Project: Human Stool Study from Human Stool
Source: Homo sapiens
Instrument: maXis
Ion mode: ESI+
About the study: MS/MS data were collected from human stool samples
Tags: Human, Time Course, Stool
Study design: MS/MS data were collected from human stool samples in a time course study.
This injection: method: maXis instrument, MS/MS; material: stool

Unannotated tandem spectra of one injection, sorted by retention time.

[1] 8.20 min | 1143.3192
{"peakList": [[111.0448, 21], [155.0649, 38], [393.1084, 19], [411.1435, 19], [411.2461, 28], [775.1981, 100], [775.3350, 20], [776.1956, 60], [793.2031, 48], [795.1984, 31]]}

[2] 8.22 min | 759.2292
{"peakList": [[145.0260, 4], [177.0528, 17], [369.1279, 6], [388.1016, 5], [391.1098, 100], [392.1121, 20], [393.1138, 5], [397.1039, 6], [425.0814, 4], [437.1876, 8]]}

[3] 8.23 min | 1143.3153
{"peakList": [[155.0666, 25], [177.0512, 31], [369.1294, 22], [391.1093, 25], [411.1392, 24], [771.2354, 39], [772.2338, 51], [775.1943, 100], [776.1976, 57], [793.2072, 73]]}

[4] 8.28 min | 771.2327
{"peakList": [[145.0286, 34], [177.0528, 34], [178.0537, 15], [361.2375, 17], [404.1067, 16], [437.1875, 32], [525.1364, 36], [621.1720, 23], [622.1772, 19], [771.2332, 100]]}

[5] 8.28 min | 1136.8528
{"peakList": [[177.0529, 100], [178.0557, 18], [391.1090, 12], [578.1633, 15], [578.6653, 12], [768.7306, 12], [769.2260, 14], [771.2375, 47], [772.2353, 16], [773.2437, 12]]}

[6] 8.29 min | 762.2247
{"peakList": [[145.0299, 9], [177.0516, 51], [285.1084, 8], [391.1098, 100], [392.1133, 50], [393.1208, 8], [393.2560, 16], [437.1856, 13], [438.1945, 10], [578.1522, 8]]}

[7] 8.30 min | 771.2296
{"peakList": [[145.0249, 37], [177.0533, 52], [178.0576, 22], [437.1910, 40], [525.1414, 30], [577.1790, 21], [596.1909, 17], [621.1626, 21], [622.1571, 19], [771.2311, 100]]}

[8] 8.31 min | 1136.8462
{"peakList": [[145.0274, 15], [177.0532, 100], [178.0550, 25], [578.1729, 10], [578.6564, 11], [768.2194, 16], [768.7233, 21], [769.2181, 11], [771.2332, 48], [772.2285, 24]]}

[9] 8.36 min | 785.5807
{"peakList": [[177.0521, 3], [195.1346, 4], [247.1671, 3], [339.2641, 10], [340.2670, 4], [357.2747, 100], [358.2775, 27], [375.2840, 5], [391.1107, 7], [415.2774, 6]]}

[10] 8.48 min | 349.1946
{"peakList": [[103.0584, 10], [123.0499, 10], [134.1033, 9], [158.9539, 11], [163.0744, 11], [165.1225, 10], [208.0771, 10], [210.9023, 13], [298.1064, 10], [349.1930, 100]]}

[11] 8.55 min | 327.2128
{"peakList": [[109.0625, 8], [111.0434, 6], [137.0586, 100], [138.0622, 12], [151.0734, 6], [161.0939, 6], [203.1748, 7], [231.1703, 15], [249.1806, 7], [277.1760, 11]]}

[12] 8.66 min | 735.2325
{"peakList": [[145.0277, 20], [151.0378, 15], [177.0518, 100], [203.0297, 23], [259.0979, 11], [285.1093, 12], [353.1008, 15], [354.1026, 10], [437.1850, 16], [461.1132, 12]]}

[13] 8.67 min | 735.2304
{"peakList": [[145.0252, 14], [177.0524, 100], [178.0530, 14], [203.0292, 15], [285.1077, 18], [353.0950, 27], [355.1116, 12], [369.1273, 15], [393.1564, 11], [437.1838, 13]]}

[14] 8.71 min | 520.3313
{"peakList": [[124.9979, 12], [149.0486, 7], [159.1190, 7], [177.0518, 7], [184.0713, 100], [185.0732, 12], [243.0858, 11], [449.2510, 8], [518.3312, 7], [520.3367, 8]]}

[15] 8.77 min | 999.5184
{"peakList": [[155.0681, 18], [169.1231, 14], [335.0852, 12], [369.2159, 12], [598.2032, 15], [723.0024, 15], [935.5265, 100], [936.5298, 50], [937.5292, 19], [999.5195, 89]]}

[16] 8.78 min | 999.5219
{"peakList": [[113.0624, 9], [156.0747, 14], [188.0876, 12], [191.0898, 11], [221.1380, 10], [690.7609, 12], [780.2608, 10], [935.5198, 88], [936.5240, 44], [999.5181, 100]]}

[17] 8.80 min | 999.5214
{"peakList": [[130.0629, 8], [155.0692, 13], [213.1062, 10], [371.1193, 9], [499.6908, 9], [668.1920, 9], [935.5266, 100], [936.5246, 73], [937.5320, 25], [999.5203, 83]]}

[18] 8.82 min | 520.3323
{"peakList": [[104.1067, 13], [124.9979, 6], [166.0609, 4], [184.0700, 100], [185.0725, 5], [337.2738, 6], [437.1998, 4], [502.3267, 4], [517.3394, 6], [520.3265, 19]]}

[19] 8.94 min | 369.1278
{"peakList": [[117.0324, 13], [145.0264, 62], [146.0315, 8], [149.0571, 12], [151.0718, 8], [161.0582, 19], [177.0523, 100], [178.0555, 14], [253.0815, 23], [285.1077, 18]]}

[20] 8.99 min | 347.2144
{"peakList": [[123.0378, 9], [132.0836, 10], [154.0179, 9], [165.0895, 13], [167.1088, 11], [171.9913, 9], [173.0408, 9], [220.9074, 11], [301.1747, 9], [347.2148, 100]]}

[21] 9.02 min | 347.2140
{"peakList": [[137.0941, 7], [138.0688, 8], [141.0486, 7], [173.9938, 8], [193.0882, 8], [200.0260, 7], [214.1732, 7], [303.2672, 8], [325.1171, 7], [347.2133, 100]]}

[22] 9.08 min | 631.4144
{"peakList": [[140.0659, 16], [223.0972, 17], [241.1047, 21], [259.1210, 24], [317.1697, 21], [319.2185, 37], [335.1846, 93], [337.1742, 17], [353.1944, 100], [354.1970, 22]]}

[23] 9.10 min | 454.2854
{"peakList": [[109.0988, 14], [155.0096, 13], [239.2367, 20], [282.2737, 28], [313.2683, 100], [314.2726, 26], [315.2769, 12], [335.1799, 19], [342.2086, 12], [353.1919, 18]]}

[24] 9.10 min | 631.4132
{"peakList": [[259.1184, 16], [319.2189, 20], [333.1980, 22], [335.1843, 100], [336.1884, 22], [337.2079, 13], [337.2321, 15], [353.1931, 73], [354.1992, 31], [359.2132, 13]]}

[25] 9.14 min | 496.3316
{"peakList": [[104.1066, 16], [124.9981, 9], [165.0890, 5], [166.0599, 4], [184.0701, 100], [185.0746, 9], [258.1051, 4], [313.2690, 5], [478.3228, 9], [496.3261, 12]]}

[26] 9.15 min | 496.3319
{"peakList": [[104.1059, 22], [105.1093, 3], [124.9988, 8], [184.0704, 100], [185.0745, 7], [186.0730, 4], [258.1069, 5], [313.2675, 10], [478.3214, 5], [496.3323, 12]]}

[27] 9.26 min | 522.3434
{"peakList": [[124.9967, 12], [139.1428, 6], [177.0485, 9], [184.0711, 100], [185.0698, 8], [274.2821, 6], [285.1056, 8], [297.1574, 6], [339.2831, 12], [352.1690, 6]]}

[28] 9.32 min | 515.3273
{"peakList": [[147.1470, 12], [167.0404, 12], [167.1175, 12], [201.1699, 12], [319.2218, 13], [413.6613, 12], [432.2853, 12], [497.3141, 60], [499.3215, 16], [515.3250, 100]]}

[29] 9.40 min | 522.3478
{"peakList": [[104.1058, 20], [124.9985, 14], [184.0710, 100], [185.0756, 9], [258.1064, 4], [335.1686, 2], [339.2869, 6], [504.3385, 4], [520.2664, 2], [522.3470, 13]]}

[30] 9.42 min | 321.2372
{"peakList": [[109.0639, 6], [119.0839, 4], [121.0998, 3], [122.0711, 10], [123.0809, 3], [135.0774, 3], [151.1098, 100], [152.1121, 11], [179.1409, 7], [321.2364, 9]]}

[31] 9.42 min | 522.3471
{"peakList": [[98.9826, 4], [104.1068, 21], [124.9968, 6], [184.0711, 100], [185.0732, 7], [258.1076, 4], [339.2851, 4], [504.3300, 5], [505.3358, 3], [522.3456, 15]]}

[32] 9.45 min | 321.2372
{"peakList": [[107.0468, 4], [109.0639, 11], [122.0726, 9], [123.0793, 6], [151.1098, 100], [152.1128, 10], [165.1257, 5], [179.1396, 12], [265.1752, 4], [321.2369, 14]]}

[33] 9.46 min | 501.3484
{"peakList": [[146.8915, 9], [177.0502, 12], [225.1700, 8], [231.0450, 9], [337.2750, 10], [343.2163, 9], [359.2394, 10], [499.3059, 9], [499.3619, 20], [501.3472, 100]]}

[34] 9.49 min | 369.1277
{"peakList": [[117.0328, 16], [136.0502, 16], [145.0265, 74], [149.0578, 16], [161.0567, 29], [177.0516, 100], [178.0564, 14], [225.0859, 13], [253.0811, 30], [285.1050, 23]]}

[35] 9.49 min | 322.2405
{"peakList": [[109.0654, 8], [109.1032, 6], [123.0770, 11], [133.0986, 6], [135.0793, 14], [151.1094, 100], [152.1113, 18], [179.1395, 12], [265.1808, 9], [322.2384, 11]]}

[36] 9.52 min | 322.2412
{"peakList": [[109.0996, 15], [123.0798, 12], [135.0791, 26], [137.0931, 14], [147.1146, 11], [149.0941, 17], [151.1094, 100], [152.1129, 12], [303.2282, 17], [322.2379, 19]]}

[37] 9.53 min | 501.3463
{"peakList": [[177.0034, 5], [185.1124, 5], [214.0653, 5], [284.0967, 5], [288.9443, 5], [339.2303, 5], [483.3431, 7], [499.3271, 7], [499.3690, 9], [501.3463, 100]]}

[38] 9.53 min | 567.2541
{"peakList": [[166.0781, 17], [177.0536, 19], [245.0620, 25], [310.1468, 20], [333.2128, 24], [386.2360, 19], [511.2582, 17], [539.2579, 52], [565.2362, 19], [567.2498, 100]]}

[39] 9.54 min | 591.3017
{"peakList": [[145.1047, 21], [177.1091, 17], [180.0997, 37], [261.0375, 15], [293.1968, 26], [299.1364, 100], [300.1341, 30], [317.2024, 17], [321.2408, 19], [325.2027, 17]]}

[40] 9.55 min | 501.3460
{"peakList": [[152.0528, 7], [249.1457, 7], [273.1735, 8], [282.1326, 10], [292.1120, 8], [332.1286, 10], [353.8491, 8], [397.1603, 7], [499.3649, 18], [501.3472, 100]]}

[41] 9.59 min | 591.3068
{"peakList": [[180.0969, 69], [181.1029, 10], [277.2216, 11], [293.2020, 32], [299.1346, 100], [300.1377, 25], [301.1499, 54], [318.2027, 13], [321.2328, 11], [365.1256, 13]]}

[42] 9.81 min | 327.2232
{"peakList": [[109.0998, 22], [130.9231, 12], [135.1160, 16], [137.1312, 14], [150.1295, 15], [160.1180, 11], [245.1117, 11], [263.9100, 11], [325.2070, 12], [327.2254, 100]]}

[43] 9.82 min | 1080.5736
{"peakList": [[155.0652, 5], [187.0661, 3], [253.0897, 3], [327.1775, 4], [343.2140, 4], [356.1341, 3], [548.7780, 3], [705.3221, 3], [724.4550, 4], [1080.5724, 100]]}

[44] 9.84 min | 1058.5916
{"peakList": [[342.1691, 30], [489.2441, 36], [588.3065, 32], [701.3931, 56], [702.3984, 30], [832.4206, 48], [833.4460, 37], [945.5081, 54], [946.5129, 40], [1058.5924, 100]]}

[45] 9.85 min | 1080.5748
{"peakList": [[155.0658, 4], [177.0525, 3], [199.0996, 4], [315.1861, 4], [319.2157, 4], [337.1576, 3], [337.1982, 3], [791.5318, 3], [1077.7266, 3], [1080.5726, 100]]}

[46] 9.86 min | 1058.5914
{"peakList": [[155.0694, 33], [489.2414, 33], [588.3036, 54], [589.3074, 39], [604.3361, 29], [701.3950, 69], [702.3964, 28], [945.5068, 46], [946.5178, 52], [1058.5939, 100]]}

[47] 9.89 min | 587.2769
{"peakList": [[180.0980, 28], [223.1640, 16], [297.1226, 14], [299.1353, 100], [300.1388, 15], [301.1446, 41], [303.1591, 19], [317.2039, 22], [339.1720, 15], [465.2173, 13]]}

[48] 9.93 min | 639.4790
{"peakList": [[239.1286, 44], [257.1387, 85], [258.1446, 15], [275.1496, 100], [276.1522, 16], [293.1579, 12], [319.2207, 13], [343.2202, 15], [439.3019, 27], [457.3120, 13]]}

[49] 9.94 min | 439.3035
{"peakList": [[185.0101, 8], [201.1801, 8], [203.1759, 8], [239.1291, 84], [240.1288, 9], [257.1389, 72], [258.1435, 9], [275.1488, 100], [276.1532, 16], [293.1592, 12]]}

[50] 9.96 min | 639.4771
{"peakList": [[239.1289, 50], [257.1403, 83], [275.1496, 100], [276.1513, 27], [293.1625, 40], [319.2245, 20], [321.2339, 22], [341.2022, 27], [343.2206, 26], [457.3159, 19]]}

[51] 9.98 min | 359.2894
{"peakList": [[95.0854, 32], [107.0845, 52], [109.1005, 40], [121.1001, 52], [135.1152, 100], [147.1153, 30], [149.1306, 91], [163.1454, 52], [195.1349, 29], [359.2878, 44]]}

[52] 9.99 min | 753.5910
{"peakList": [[149.1299, 16], [163.1453, 13], [177.1612, 12], [195.1342, 19], [249.1794, 11], [323.2677, 14], [341.2775, 22], [342.2820, 10], [359.2887, 100], [360.2914, 31]]}

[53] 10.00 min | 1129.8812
{"peakList": [[149.1302, 5], [195.1333, 5], [209.1498, 3], [263.1958, 6], [323.2667, 4], [341.2778, 17], [342.2810, 5], [359.2887, 100], [360.2915, 30], [361.2959, 4]]}

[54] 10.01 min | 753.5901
{"peakList": [[149.1307, 17], [163.1454, 12], [177.1592, 11], [195.1343, 18], [249.1810, 11], [263.1952, 10], [323.2673, 13], [341.2768, 17], [359.2883, 100], [360.2915, 30]]}

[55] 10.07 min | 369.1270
{"peakList": [[145.0261, 63], [151.0725, 21], [161.0570, 18], [177.0513, 100], [239.1282, 16], [253.0818, 22], [257.1370, 21], [275.1465, 28], [285.1093, 24], [327.2213, 17]]}

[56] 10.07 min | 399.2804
{"peakList": [[107.0826, 49], [119.0844, 41], [121.0989, 47], [135.1129, 100], [149.1322, 98], [175.1493, 42], [201.1819, 60], [203.1735, 40], [323.2670, 42], [359.2917, 62]]}

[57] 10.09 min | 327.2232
{"peakList": [[63.0869, 11], [183.0679, 17], [239.1264, 19], [257.1389, 22], [258.1427, 17], [275.1446, 40], [276.1444, 13], [293.1590, 12], [325.2035, 29], [327.2220, 100]]}

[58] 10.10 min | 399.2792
{"peakList": [[109.1010, 50], [121.1010, 30], [135.1151, 100], [149.1296, 80], [163.1459, 50], [175.1456, 39], [189.1593, 29], [249.1820, 46], [323.2698, 71], [359.2879, 56]]}

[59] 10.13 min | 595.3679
{"peakList": [[259.1425, 6], [300.1342, 6], [301.1362, 54], [307.2196, 16], [317.2052, 6], [319.2170, 100], [320.2261, 19], [353.1901, 7], [517.3732, 11], [595.3702, 68]]}

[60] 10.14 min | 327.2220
{"peakList": [[109.1025, 9], [110.1034, 8], [239.1274, 8], [240.1264, 8], [257.1362, 17], [258.1413, 13], [275.1487, 42], [276.1585, 16], [325.2048, 11], [327.2229, 100]]}

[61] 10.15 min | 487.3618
{"peakList": [[107.0855, 13], [119.0810, 19], [159.1107, 13], [160.0422, 13], [198.0455, 13], [204.0807, 15], [240.9310, 12], [242.1141, 16], [313.2726, 20], [487.3624, 100]]}

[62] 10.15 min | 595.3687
{"peakList": [[279.2280, 11], [293.2020, 20], [300.1348, 9], [301.1361, 65], [317.1966, 12], [319.2175, 100], [320.2202, 21], [323.2506, 12], [355.2032, 9], [595.3674, 65]]}

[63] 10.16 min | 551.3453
{"peakList": [[97.0675, 13], [180.0951, 11], [301.1394, 9], [413.2169, 13], [453.2487, 15], [465.2184, 15], [509.2489, 19], [525.2673, 12], [535.2541, 10], [551.3446, 100]]}

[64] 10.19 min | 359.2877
{"peakList": [[107.0851, 52], [109.0987, 38], [121.1007, 41], [135.1133, 100], [137.0570, 40], [149.1296, 70], [159.1154, 45], [161.1297, 42], [163.1464, 39], [275.1472, 43]]}

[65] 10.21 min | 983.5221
{"peakList": [[168.1155, 1], [177.0466, 2], [341.1958, 1], [420.8143, 2], [445.2202, 1], [487.2761, 1], [604.7176, 2], [830.3354, 2], [891.3998, 2], [983.5202, 100]]}

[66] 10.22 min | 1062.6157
{"peakList": [[211.1520, 1], [334.0724, 1], [397.2661, 1], [429.2105, 1], [540.2914, 1], [601.3395, 1], [684.4315, 1], [687.1314, 1], [1035.2114, 1], [1062.6140, 100]]}

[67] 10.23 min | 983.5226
{"peakList": [[288.0085, 1], [354.2748, 1], [397.2644, 2], [510.2158, 1], [561.2330, 1], [603.3690, 1], [609.4401, 1], [610.3418, 1], [772.4864, 1], [983.5211, 100]]}

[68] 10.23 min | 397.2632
{"peakList": [[107.0828, 34], [109.0992, 22], [133.1015, 42], [135.1157, 32], [323.2734, 26], [335.1523, 25], [355.1901, 33], [359.2792, 25], [395.2393, 23], [397.2643, 100]]}

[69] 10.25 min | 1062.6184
{"peakList": [[143.0666, 2], [224.0998, 1], [397.2617, 1], [539.7803, 1], [540.3080, 1], [682.7151, 1], [687.4446, 1], [713.4630, 1], [720.4033, 1], [1062.6146, 100]]}

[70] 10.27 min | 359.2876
{"peakList": [[107.0840, 31], [121.1002, 39], [135.1160, 100], [147.1149, 37], [149.1292, 56], [161.1290, 52], [177.1588, 32], [189.1589, 34], [239.1256, 62], [257.1350, 38]]}

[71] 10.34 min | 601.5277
{"peakList": [[135.1149, 19], [149.1301, 21], [153.1249, 20], [163.1454, 17], [167.1400, 18], [247.2378, 77], [265.2487, 100], [266.2509, 20], [283.2594, 91], [284.2609, 24]]}

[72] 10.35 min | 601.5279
{"peakList": [[135.1149, 18], [149.1302, 21], [153.1247, 18], [163.1452, 17], [167.1403, 17], [247.2379, 72], [265.2487, 100], [266.2507, 21], [283.2594, 91], [284.2610, 23]]}

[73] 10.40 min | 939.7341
{"peakList": [[339.2130, 26], [340.2168, 5], [357.2240, 44], [358.2273, 5], [375.2340, 15], [376.2357, 4], [639.4741, 100], [640.4771, 38], [641.4802, 9], [642.4794, 2]]}

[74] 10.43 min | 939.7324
{"peakList": [[321.2017, 2], [339.2128, 23], [340.2152, 4], [357.2237, 41], [358.2271, 8], [375.2325, 16], [376.2358, 3], [639.4742, 100], [640.4766, 39], [641.4795, 11]]}

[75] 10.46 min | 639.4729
{"peakList": [[321.2026, 22], [323.2463, 8], [339.2137, 99], [340.2153, 14], [343.2125, 9], [357.2239, 100], [358.2247, 22], [375.2364, 39], [376.2350, 13], [639.4730, 35]]}

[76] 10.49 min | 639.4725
{"peakList": [[321.2025, 17], [323.2471, 11], [339.2130, 86], [340.2182, 20], [343.2151, 12], [357.2236, 100], [358.2238, 21], [375.2325, 27], [376.2379, 12], [639.4745, 26]]}

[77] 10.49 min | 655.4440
{"peakList": [[271.0802, 15], [299.1092, 23], [336.1685, 56], [337.1751, 90], [338.1769, 21], [339.1772, 29], [354.1855, 21], [355.1847, 100], [356.1891, 26], [357.1865, 17]]}

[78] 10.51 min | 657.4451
{"peakList": [[271.0769, 14], [299.1089, 22], [336.1675, 32], [337.1733, 70], [338.1768, 22], [339.1760, 30], [355.1842, 100], [356.1867, 24], [357.1863, 15], [373.1850, 15]]}

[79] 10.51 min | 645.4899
{"peakList": [[321.2329, 6], [322.2398, 4], [323.2480, 10], [341.2607, 3], [343.2136, 30], [344.2180, 5], [345.2300, 100], [346.2331, 24], [347.2460, 7], [349.1669, 3]]}

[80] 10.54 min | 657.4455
{"peakList": [[299.1100, 32], [335.1596, 18], [336.1681, 38], [337.1728, 100], [338.1769, 21], [339.1750, 35], [355.1834, 93], [356.1861, 26], [357.1835, 16], [373.1857, 31]]}

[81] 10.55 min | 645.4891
{"peakList": [[135.1131, 4], [327.2242, 6], [339.2184, 4], [343.2131, 38], [344.2169, 7], [345.2289, 100], [346.2343, 19], [361.2108, 5], [367.1869, 4], [630.4235, 5]]}

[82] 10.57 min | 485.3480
{"peakList": [[187.0678, 5], [321.2676, 49], [322.2706, 8], [323.3466, 4], [382.4226, 4], [395.2547, 5], [397.2427, 5], [419.0203, 4], [483.2996, 4], [485.3474, 100]]}

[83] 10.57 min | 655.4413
{"peakList": [[271.0774, 20], [299.1089, 24], [336.1683, 60], [337.1728, 90], [338.1765, 23], [339.1749, 25], [354.1803, 25], [355.1833, 100], [356.1866, 20], [373.1834, 19]]}

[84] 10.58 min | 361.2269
{"peakList": [[93.0673, 11], [139.1097, 21], [163.1435, 17], [167.1360, 15], [247.2354, 17], [265.2509, 14], [321.1976, 12], [323.2341, 16], [339.2160, 26], [361.2268, 100]]}

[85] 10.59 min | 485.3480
{"peakList": [[188.0722, 10], [194.1212, 5], [205.0922, 6], [313.2619, 6], [321.2682, 58], [322.2714, 15], [323.2765, 7], [335.2750, 4], [483.3371, 6], [485.3476, 100]]}

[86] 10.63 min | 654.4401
{"peakList": [[336.1681, 56], [337.1745, 79], [339.1750, 24], [353.1732, 19], [354.1787, 19], [355.1843, 100], [356.1878, 23], [357.1865, 23], [371.1797, 33], [373.1812, 35]]}

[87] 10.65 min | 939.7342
{"peakList": [[337.1968, 8], [343.2149, 100], [344.2180, 21], [355.2085, 21], [373.2183, 8], [635.4424, 17], [636.4437, 16], [637.4573, 36], [638.4604, 16], [639.4685, 16]]}

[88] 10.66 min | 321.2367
{"peakList": [[125.0936, 8], [135.1122, 8], [151.1093, 6], [153.1250, 9], [155.1388, 6], [201.1587, 7], [247.2322, 7], [265.2423, 7], [287.2316, 12], [321.2343, 100]]}

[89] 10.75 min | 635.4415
{"peakList": [[321.2332, 19], [333.2322, 12], [334.2344, 10], [337.2013, 83], [338.2051, 14], [355.2077, 100], [356.2116, 34], [373.2184, 55], [374.2180, 11], [635.4380, 23]]}

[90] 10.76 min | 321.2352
{"peakList": [[105.0686, 8], [109.0982, 8], [122.0709, 7], [133.0997, 10], [151.1091, 11], [165.0894, 20], [171.1172, 8], [173.1292, 9], [201.1564, 8], [321.2318, 100]]}

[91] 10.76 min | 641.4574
{"peakList": [[321.2311, 13], [322.2392, 2], [341.2054, 6], [342.2051, 2], [343.1481, 3], [343.2134, 100], [344.2165, 26], [345.2283, 11], [346.2325, 2], [354.1796, 2]]}

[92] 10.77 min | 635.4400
{"peakList": [[321.2317, 27], [328.2248, 10], [333.2328, 17], [337.1992, 90], [338.2040, 19], [339.1995, 16], [355.2058, 100], [356.2087, 30], [373.2167, 67], [635.4406, 42]]}

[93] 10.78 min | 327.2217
{"peakList": [[48.9091, 5], [96.9163, 5], [119.0848, 7], [121.0997, 5], [148.0828, 6], [160.0968, 5], [193.0700, 6], [206.9836, 6], [303.0030, 6], [327.2206, 100]]}

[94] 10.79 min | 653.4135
{"peakList": [[215.0532, 32], [271.0762, 31], [353.1678, 49], [355.1695, 39], [371.1791, 100], [372.1806, 34], [373.1797, 69], [374.1817, 25], [375.1769, 25], [653.4122, 26]]}

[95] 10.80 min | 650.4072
{"peakList": [[215.0526, 16], [271.0772, 15], [350.1466, 12], [352.1627, 25], [353.1689, 35], [355.1707, 17], [370.1813, 23], [371.1779, 100], [372.1817, 19], [373.1799, 33]]}

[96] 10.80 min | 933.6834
{"peakList": [[337.1980, 9], [338.1998, 3], [343.2111, 3], [355.2075, 17], [356.2082, 6], [373.2159, 12], [635.4413, 100], [636.4447, 43], [637.4458, 11], [638.4495, 2]]}

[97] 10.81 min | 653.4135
{"peakList": [[215.0524, 36], [271.0766, 35], [353.1685, 36], [355.1715, 44], [371.1789, 100], [372.1803, 21], [373.1790, 80], [375.1753, 28], [651.4124, 19], [653.4150, 20]]}

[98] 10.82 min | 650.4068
{"peakList": [[271.0781, 19], [350.1429, 19], [352.1615, 28], [353.1679, 43], [354.1706, 17], [355.1669, 19], [370.1818, 25], [371.1795, 100], [372.1812, 21], [373.1800, 39]]}

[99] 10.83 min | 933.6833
{"peakList": [[337.1970, 12], [338.2007, 4], [343.2148, 5], [355.2077, 30], [356.2090, 5], [373.2177, 13], [374.2226, 2], [635.4417, 100], [636.4446, 47], [637.4482, 12]]}

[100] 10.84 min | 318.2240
{"peakList": [[105.0677, 62], [107.0809, 45], [109.1006, 48], [123.1144, 62], [133.0952, 48], [141.1244, 100], [151.1109, 47], [165.0878, 63], [169.1579, 71], [246.2240, 48]]}

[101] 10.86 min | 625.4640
{"peakList": [[321.2322, 36], [322.2336, 11], [323.2385, 8], [324.2365, 3], [325.2061, 5], [327.2227, 100], [328.2247, 26], [329.2309, 6], [622.0198, 9], [623.0141, 5]]}

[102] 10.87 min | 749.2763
{"peakList": [[194.1229, 29], [239.9960, 27], [377.1264, 66], [395.1357, 49], [547.2537, 25], [548.2645, 48], [549.2650, 26], [578.1429, 75], [579.1472, 73], [749.2750, 100]]}

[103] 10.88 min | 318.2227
{"peakList": [[95.0837, 36], [97.1005, 25], [137.1327, 34], [141.1224, 100], [142.1294, 40], [147.1140, 34], [151.1079, 34], [235.2397, 37], [245.2205, 45], [263.2309, 44]]}

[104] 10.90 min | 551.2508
{"peakList": [[423.2433, 4], [451.2371, 7], [495.2616, 11], [496.2669, 3], [522.2467, 5], [523.2569, 30], [524.2587, 14], [525.2628, 4], [536.2268, 5], [551.2521, 100]]}

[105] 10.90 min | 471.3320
{"peakList": [[95.0884, 13], [98.9809, 15], [109.1040, 14], [155.0067, 42], [173.0730, 15], [240.2638, 14], [337.1916, 12], [338.2252, 22], [423.1965, 13], [471.3340, 100]]}

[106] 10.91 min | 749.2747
{"peakList": [[239.9947, 16], [377.1270, 38], [378.1308, 17], [395.1351, 23], [547.2486, 19], [548.2576, 54], [549.2563, 16], [578.1376, 100], [579.1465, 39], [749.2766, 77]]}

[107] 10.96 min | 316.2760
{"peakList": [[95.0840, 25], [107.0833, 27], [109.1006, 45], [123.1157, 30], [133.0983, 32], [141.1246, 100], [235.2359, 36], [245.2215, 27], [253.2485, 34], [264.2319, 31]]}

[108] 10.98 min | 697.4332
{"peakList": [[299.2496, 8], [306.2432, 7], [321.2282, 13], [343.2116, 12], [355.2081, 9], [397.2256, 7], [399.2051, 8], [400.2706, 6], [403.2678, 7], [697.4313, 100]]}

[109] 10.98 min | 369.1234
{"peakList": [[117.0309, 12], [145.0264, 65], [149.0593, 11], [161.0558, 27], [177.0511, 100], [178.0533, 15], [225.0814, 16], [253.0792, 30], [285.1014, 15], [327.2227, 14]]}

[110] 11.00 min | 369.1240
{"peakList": [[136.0501, 17], [145.0255, 58], [146.0275, 20], [149.0560, 21], [161.0553, 31], [177.0500, 100], [253.0799, 34], [285.1051, 33], [291.0952, 15], [327.2165, 30]]}

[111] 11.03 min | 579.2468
{"peakList": [[301.1306, 6], [313.1799, 4], [321.2321, 4], [489.2428, 5], [506.2326, 6], [518.2429, 5], [535.2568, 100], [536.2568, 34], [537.2667, 14], [577.4163, 5]]}

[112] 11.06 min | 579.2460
{"peakList": [[433.1917, 3], [489.2544, 3], [506.2280, 3], [507.2286, 3], [518.2540, 3], [535.2578, 100], [536.2606, 43], [537.2689, 26], [538.2778, 7], [579.2463, 3]]}

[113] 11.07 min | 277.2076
{"peakList": [[95.0881, 8], [117.0331, 8], [119.0872, 7], [125.0223, 8], [149.0208, 100], [149.1371, 9], [150.0192, 12], [167.9165, 8], [230.0292, 7], [275.2290, 8]]}

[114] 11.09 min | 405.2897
{"peakList": [[123.0788, 3], [135.1129, 3], [150.0617, 3], [151.0725, 100], [152.0758, 10], [152.1044, 3], [177.0885, 3], [191.1002, 13], [205.1156, 4], [387.2751, 2]]}

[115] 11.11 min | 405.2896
{"peakList": [[123.0780, 7], [124.0818, 4], [151.0727, 100], [152.0760, 11], [169.0252, 5], [177.0867, 4], [191.1028, 13], [192.1043, 3], [205.1164, 9], [387.2767, 3]]}

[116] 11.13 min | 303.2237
{"peakList": [[105.0686, 96], [119.0833, 90], [131.0831, 70], [133.0974, 72], [145.0968, 78], [147.1146, 97], [161.1286, 65], [175.1439, 63], [201.1595, 100], [303.2262, 54]]}

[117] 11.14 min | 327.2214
{"peakList": [[134.0542, 8], [145.0938, 8], [150.1264, 7], [151.1437, 8], [242.7906, 8], [279.1569, 10], [283.2467, 7], [317.1661, 9], [325.2042, 16], [327.2206, 100]]}

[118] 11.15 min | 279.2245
{"peakList": [[95.0845, 76], [107.0860, 29], [109.1007, 85], [121.1001, 33], [131.0820, 36], [135.1133, 50], [149.0197, 100], [159.1131, 34], [163.1437, 36], [279.2240, 31]]}
